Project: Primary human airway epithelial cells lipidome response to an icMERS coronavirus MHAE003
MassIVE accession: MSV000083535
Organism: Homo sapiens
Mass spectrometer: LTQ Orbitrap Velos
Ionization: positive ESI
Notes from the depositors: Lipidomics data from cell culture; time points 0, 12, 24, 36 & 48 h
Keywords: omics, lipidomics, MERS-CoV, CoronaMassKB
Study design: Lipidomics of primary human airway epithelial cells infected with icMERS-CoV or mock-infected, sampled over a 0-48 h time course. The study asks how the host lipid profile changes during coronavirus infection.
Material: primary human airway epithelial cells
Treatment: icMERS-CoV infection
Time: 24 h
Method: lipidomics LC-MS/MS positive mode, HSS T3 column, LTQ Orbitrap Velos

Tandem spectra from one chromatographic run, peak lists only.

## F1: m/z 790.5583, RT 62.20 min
strong (>30%): 606.723 184.086
medium (5-30%): 773.891 605.745 185.088
weak (<5%): 774.885 772.960 693.763 607.635 494.511 492.593 491.670 186.101

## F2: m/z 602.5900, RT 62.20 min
strong (>30%): 264.268
medium (5-30%): 602.582 282.279 252.268
weak (<5%): 584.576 572.576

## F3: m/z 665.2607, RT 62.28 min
strong (>30%): 647.813 646.821 617.828 609.609 608.614
medium (5-30%): 629.754 628.790 618.833 616.913 607.663 606.868 553.516 552.488 551.384 425.481 424.515 300.365 282.344
weak (<5%): 619.832 610.645 382.397 283.333

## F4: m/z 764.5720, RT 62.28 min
strong (>30%): 747.916 747.017 579.765 575.821 491.546 184.123
medium (5-30%): 746.060 729.990 729.048 719.914 708.912 707.781 706.951 705.909 704.949 701.974 677.836 640.866 603.837 577.828 465.528 185.061

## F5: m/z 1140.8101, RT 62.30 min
strong (>30%): 1123.260 1081.405 584.646 582.522 554.539
medium (5-30%): 1108.116 1067.111 1043.301 1027.236 956.084 952.373 937.147 884.987 813.276 790.933 704.115 604.507 596.385 568.565 558.497 544.862 484.773

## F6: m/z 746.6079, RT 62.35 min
strong (>30%): 605.740 184.067
medium (5-30%): 728.879
weak (<5%): 727.891 604.800 365.446

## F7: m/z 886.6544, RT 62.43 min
strong (>30%): 869.094 701.855 246.171 210.190
medium (5-30%): 869.984 868.162 854.939 852.204 851.022 840.331 829.983 828.976 827.962 826.937 799.916 799.030 798.076 775.028 773.998 745.962 618.791 604.837

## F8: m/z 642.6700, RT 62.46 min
strong (>30%): 624.655 554.576 540.561 539.558 526.545 525.543 512.530 511.527 498.514 497.511 484.499 483.496 470.483 469.480 298.337 297.334 296.331
medium (5-30%): 623.650 553.575 452.512 300.322 299.318

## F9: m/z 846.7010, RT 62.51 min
strong (>30%): 184.073
medium (5-30%): 661.611 186.078 185.076
weak (<5%): 187.081 146.981

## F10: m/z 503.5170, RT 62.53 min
strong (>30%): 485.681
medium (5-30%): 447.529 167.176
weak (<5%): 486.559 484.697 459.720 433.672 429.694 415.394 372.662 281.179 251.300 177.213 135.111 133.140 125.139 121.121

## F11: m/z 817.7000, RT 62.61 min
strong (>30%): 184.101
medium (5-30%): 799.884 186.041 185.066
weak (<5%): 632.761

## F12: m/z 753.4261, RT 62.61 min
strong (>30%): 735.947 710.873 709.795 697.875 696.849 629.866 628.870 391.479 390.447
medium (5-30%): 734.919 717.887 709.104 695.926 694.798 693.740 655.859 651.910 641.799 640.909 587.796 542.733 384.654

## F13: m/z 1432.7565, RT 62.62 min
strong (>30%): 1414.569 1369.339 1352.550 1321.667 1229.922 1226.342 1171.852 1092.114 1090.393 1002.826 971.178 879.557 833.896 824.847 631.711 602.064 495.400 326.214
medium (5-30%): 1417.346 1404.886 1164.917 1161.892

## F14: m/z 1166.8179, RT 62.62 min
strong (>30%): 1149.156 1122.290 1109.971 1033.201 1008.627 1003.854 970.782 942.007 907.160 778.163 606.739 592.445 583.136 582.517 568.729 556.481
medium (5-30%): 1055.690 997.370 950.268 846.065 689.136 680.975

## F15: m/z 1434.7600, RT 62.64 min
strong (>30%): 1417.192 1400.468 1399.509 1362.820 1343.030 1342.221 1248.212 1233.011 1192.422 1132.239 1007.179 948.903 873.989 840.608 831.988 830.774 829.890 771.008 747.736 737.732 694.228 677.334

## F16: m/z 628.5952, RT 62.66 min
strong (>30%): 264.268
medium (5-30%): 282.279 262.253 252.268
weak (<5%): 628.603 610.591 280.263 250.253

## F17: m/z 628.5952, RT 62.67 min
strong (>30%): 610.819
medium (5-30%): 598.829
weak (<5%): 611.823 265.070

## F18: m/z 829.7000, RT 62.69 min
strong (>30%): 811.962 185.079 184.125
medium (5-30%): 770.836 688.957 186.130
weak (<5%): 810.997 773.887 769.954 742.072 718.009 716.913

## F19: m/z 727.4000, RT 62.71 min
strong (>30%): 710.666
medium (5-30%): 709.472 708.792 707.780 342.209 341.217 340.263
weak (<5%): 694.371 670.858 653.959 597.065 386.774 343.055 336.202 255.246

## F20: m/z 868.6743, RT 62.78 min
strong (>30%): 683.808 184.110
medium (5-30%): 850.967 850.039 809.871 808.845 781.816 661.916
weak (<5%): 851.910 812.827 810.884 770.921 756.972 755.863 713.742 661.282 643.964 604.711 208.115

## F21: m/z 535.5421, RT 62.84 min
strong (>30%): 517.696
medium (5-30%): 518.680 516.693 499.690 493.650 477.729 475.724
weak (<5%): 503.768 489.777 478.577 461.706 459.672 123.146

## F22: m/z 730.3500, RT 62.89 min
strong (>30%): 392.407
medium (5-30%): 712.789 711.894 391.434 390.378 364.350 339.388
weak (<5%): 612.820 589.776 393.382 365.426 340.416 184.164

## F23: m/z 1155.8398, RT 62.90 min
strong (>30%): 1139.276 994.999 548.512 501.482
medium (5-30%): 1140.085 1121.303 1099.163 1097.315 1045.316 1026.384 917.019 821.016 650.834 627.754 597.611 596.594 590.611 580.604 578.739 571.334 569.616 498.704

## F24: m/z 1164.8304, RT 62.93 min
strong (>30%): 1147.439 1003.107 678.988 643.085 328.712
medium (5-30%): 1134.528 1104.915 1066.045 1053.005 1018.956 960.943 937.818 895.109 841.112 643.808 631.633 601.831 578.546 568.717 524.811 429.365 309.382

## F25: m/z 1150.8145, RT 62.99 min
strong (>30%): 989.114 664.873 548.606
medium (5-30%): 1133.191 1132.261 1104.079 1093.971 1039.283 1036.166 987.890 950.096 826.990 812.907 664.008 646.896 645.932 576.930 550.707 549.560 547.531 536.413 483.576

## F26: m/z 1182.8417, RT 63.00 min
strong (>30%): 1165.454 1163.972 1123.060 1102.145 1071.582 1021.143 1017.283 1009.214 992.993 941.443 845.961 812.973 696.839 624.798 621.888 594.964 521.715 414.298 406.815
medium (5-30%): 1096.071 920.736 570.585

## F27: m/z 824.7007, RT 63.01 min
strong (>30%): 765.845
medium (5-30%): 806.911 764.891 683.834 184.181
weak (<5%): 781.692 766.583 644.916 641.869

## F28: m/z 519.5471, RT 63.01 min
strong (>30%): 501.677
medium (5-30%): 502.692 483.682 463.436 461.656 123.164
weak (<5%): 473.808 445.765 403.665 207.259 137.050

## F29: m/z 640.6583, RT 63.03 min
strong (>30%): 622.880
medium (5-30%): 594.855 580.858 566.812 552.808 538.774 524.774 510.742 464.715
weak (<5%): 604.952 578.930 564.849 550.830 536.798 534.787 520.826 508.842 506.775 496.720 492.785 478.730 454.654

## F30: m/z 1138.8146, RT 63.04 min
strong (>30%): 1121.265 1101.159 1095.358 977.070 956.111 843.181 716.791 652.890 635.079 602.842 552.393 534.568
medium (5-30%): 1122.663 1084.187 1011.318 988.261 901.220 897.981 708.821 647.797 577.802 559.628

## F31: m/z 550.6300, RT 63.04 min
strong (>30%): 533.794 532.820 520.842 519.837
medium (5-30%): 531.931

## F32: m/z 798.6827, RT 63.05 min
strong (>30%): 780.994 657.789 184.135
medium (5-30%): 780.393 739.834 738.932
weak (<5%): 781.999 764.013 763.195 753.205 742.859 686.919 674.825 658.790 636.910 618.870 545.678 534.764 532.699 391.407 358.259 340.228

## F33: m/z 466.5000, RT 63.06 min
strong (>30%): 447.663 430.730 365.736 197.169 169.142 141.141 99.067

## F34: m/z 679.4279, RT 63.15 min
strong (>30%): 623.505
medium (5-30%): 661.817 660.848 567.417
weak (<5%): 662.719 632.833 624.476 622.184 511.409

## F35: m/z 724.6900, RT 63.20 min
strong (>30%): 706.860 679.595
medium (5-30%): 707.769 705.894 689.880 681.705 668.809 667.788 666.840 623.504 538.732 364.357
weak (<5%): 682.751 680.593 677.702 664.797 661.936 600.745 578.819 508.673 390.478

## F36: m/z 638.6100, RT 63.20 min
strong (>30%): 620.629 604.637 382.367 323.330 283.263 282.251 281.247 267.268
medium (5-30%): 564.610 466.463 454.463 440.445 412.414 396.382 352.394 339.321 338.314 337.309 336.362 311.294 300.324 296.331

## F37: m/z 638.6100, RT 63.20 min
strong (>30%): 620.893
medium (5-30%): 621.848 620.025 604.888 603.804 602.876
weak (<5%): 610.903 608.915 592.953 582.607 580.826 575.796 564.893

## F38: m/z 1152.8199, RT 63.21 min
strong (>30%): 550.551 549.524 548.466
medium (5-30%): 1135.365 1106.130 566.544 522.490 502.549 501.578
weak (<5%): 1121.088 1117.317 1107.899 1067.311 1041.263 994.158 704.629 590.324 580.577 576.474 563.634 547.568 468.696

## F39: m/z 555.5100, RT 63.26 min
strong (>30%): 537.708 201.220
medium (5-30%): 538.664 536.854 520.699 500.480 499.520 471.469 219.212 173.139 145.095
weak (<5%): 519.850 217.233 203.261 155.154

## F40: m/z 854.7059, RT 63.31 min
strong (>30%): 795.607 671.614 184.073
medium (5-30%): 185.077
weak (<5%): 794.604 670.613 125.000

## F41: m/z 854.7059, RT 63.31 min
strong (>30%): 795.875
medium (5-30%): 837.016 794.893 713.994 184.215
weak (<5%): 838.034 796.901 767.739 742.934 674.850 671.905

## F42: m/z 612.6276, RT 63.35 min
strong (>30%): 594.818
medium (5-30%): 595.716 578.858 576.920 556.597 357.231 354.968
weak (<5%): 593.880 577.748 555.727 524.828 510.689 482.707 468.712 399.321 396.663 394.719 372.457 355.667

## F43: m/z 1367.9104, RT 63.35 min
strong (>30%): 1350.447 1336.651 1308.512 1256.323 1252.966 1119.291 1101.250 1077.147 960.149 859.885 822.856 821.587 820.612 819.772 793.842 785.793 765.838 679.635 611.016 575.789 547.594 409.171

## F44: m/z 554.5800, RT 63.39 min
strong (>30%): 537.696 536.770 201.193
medium (5-30%): 535.910 519.716 518.726 501.772 499.546 479.746 219.278 201.909 173.179 145.044
weak (<5%): 546.139 538.589 506.788 491.766 443.502 158.198 155.198 153.177

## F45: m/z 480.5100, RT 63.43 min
strong (>30%): 463.701 461.685

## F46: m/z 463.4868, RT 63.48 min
strong (>30%): 446.345 393.659 267.313 239.246 179.215 137.125 123.137 111.090 109.124
medium (5-30%): 127.163 95.127

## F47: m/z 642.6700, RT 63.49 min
strong (>30%): 642.668
medium (5-30%): 624.656 623.652 608.661 596.625 582.609 568.592 498.514 484.499 483.496 438.494 437.491 428.436 427.433 414.421 413.418 412.414 354.400 353.397 352.393 297.334 296.331

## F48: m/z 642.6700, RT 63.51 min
strong (>30%): 624.891 623.912 483.673
medium (5-30%): 608.886 596.846 595.839 582.891 581.839 498.706 497.713 484.686 482.695 438.659 437.679
weak (<5%): 607.867 606.890 568.799 567.841 511.754 452.671 451.680 436.687

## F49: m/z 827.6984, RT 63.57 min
strong (>30%): 811.019 687.792 184.120
medium (5-30%): 769.880 643.858 185.110
weak (<5%): 811.916 797.135 795.289 792.788 770.932 769.124 753.969 751.779 741.808 716.931 686.753 685.979 666.872 645.813 634.043

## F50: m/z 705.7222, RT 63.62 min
strong (>30%): 687.869 686.926
medium (5-30%): 688.894 677.939 673.897 669.925 658.905 649.750 648.819 647.765 645.841 579.598 564.786 184.100
weak (<5%): 644.912 631.823 629.860 593.147 392.417 366.382 365.395 185.160

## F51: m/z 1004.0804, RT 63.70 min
strong (>30%): 508.717 496.707
medium (5-30%): 987.076 986.121 960.287 944.148 679.755
weak (<5%): 968.065 945.099 941.092 928.243 926.687 922.744 865.105 858.297 720.980 603.813 509.755 390.392 346.340 335.322 309.383

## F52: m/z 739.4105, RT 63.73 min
strong (>30%): 722.600 721.938 721.009 683.797 340.151
medium (5-30%): 720.040 692.982 682.886 682.044 679.180 641.907 640.890 637.869 618.889 608.904 606.846 605.874 376.359
weak (<5%): 623.078 619.865 585.746 346.948

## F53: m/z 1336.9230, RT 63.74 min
strong (>30%): 1319.627 1318.833 841.967 731.933
medium (5-30%): 1318.073 1253.826 1070.295 1064.453 1054.197 1040.472 1006.360 961.361 833.772 778.966 776.934 750.016 666.508 587.703 542.430 516.671 508.540 471.793

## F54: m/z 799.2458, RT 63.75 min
strong (>30%): 782.013 659.903 658.881 184.138
medium (5-30%): 783.066 742.021 741.072 560.694 547.410 185.149
weak (<5%): 756.898 752.155 744.876 740.032 687.882 683.727 617.931 565.629 548.692 543.646 480.674 423.147

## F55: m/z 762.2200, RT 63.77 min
strong (>30%): 184.073
medium (5-30%): 419.032 417.033 361.025 360.029 359.029 357.067 343.015 301.058 300.061 299.061 283.048 281.051 239.094 227.039 225.043 223.080 221.084 185.076 167.055 151.041 149.044

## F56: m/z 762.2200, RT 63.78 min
strong (>30%): 507.290 506.335 505.316 433.285 431.289 283.248 282.278 281.225
medium (5-30%): 745.229 743.966 620.978 504.393 503.452 432.323 430.313 429.248 359.385 357.267 343.190 285.225 284.156 184.173

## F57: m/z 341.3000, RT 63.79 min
strong (>30%): 137.093 123.165 111.152
medium (5-30%): 326.160 325.238 324.204 286.245 283.710 268.114 201.252 193.237 180.056 154.103 150.123

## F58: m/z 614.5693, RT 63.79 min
strong (>30%): 497.548
medium (5-30%): 558.415 551.592 502.354 496.545 118.122
weak (<5%): 595.617 501.341 479.536 427.436 399.402 385.387 384.383 357.357 356.352 297.334 296.331 292.299 269.304 268.299 240.268

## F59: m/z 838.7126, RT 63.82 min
strong (>30%): 779.611 655.619
medium (5-30%): 654.613 207.997 184.073 146.982
weak (<5%): 778.603 773.545 633.566 631.567 615.626 497.548

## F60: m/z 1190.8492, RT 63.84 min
strong (>30%): 1173.291 1157.306 1079.282 1078.224 907.083 704.957 687.177 684.955
medium (5-30%): 1159.419 1133.199 1131.274 1054.490 1029.218 905.088 861.132 817.865 700.446 686.250 631.874 539.646 527.641 384.229

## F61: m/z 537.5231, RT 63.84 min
strong (>30%): 519.905 518.756 281.292
medium (5-30%): 520.802 509.722 508.783 504.346 501.809 495.700 282.350 169.148 155.196 141.146 127.169
weak (<5%): 505.448 481.677 477.694 298.264 267.303 179.226 113.105

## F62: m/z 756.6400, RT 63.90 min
strong (>30%): 625.667 393.335 365.304 184.073
medium (5-30%): 624.664 392.291 390.276 367.320 364.263 339.289
weak (<5%): 738.704 738.584 615.629 573.481 551.488 310.281 146.981 132.138 109.101 100.112 95.086

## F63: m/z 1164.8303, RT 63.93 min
strong (>30%): 1147.239 1129.081 1002.870 920.662 823.017 796.966 773.819 726.075 678.888 678.060 676.968 660.148 590.621 579.691 562.527 534.569 510.660
medium (5-30%): 958.306 865.240 606.636 589.834 578.563
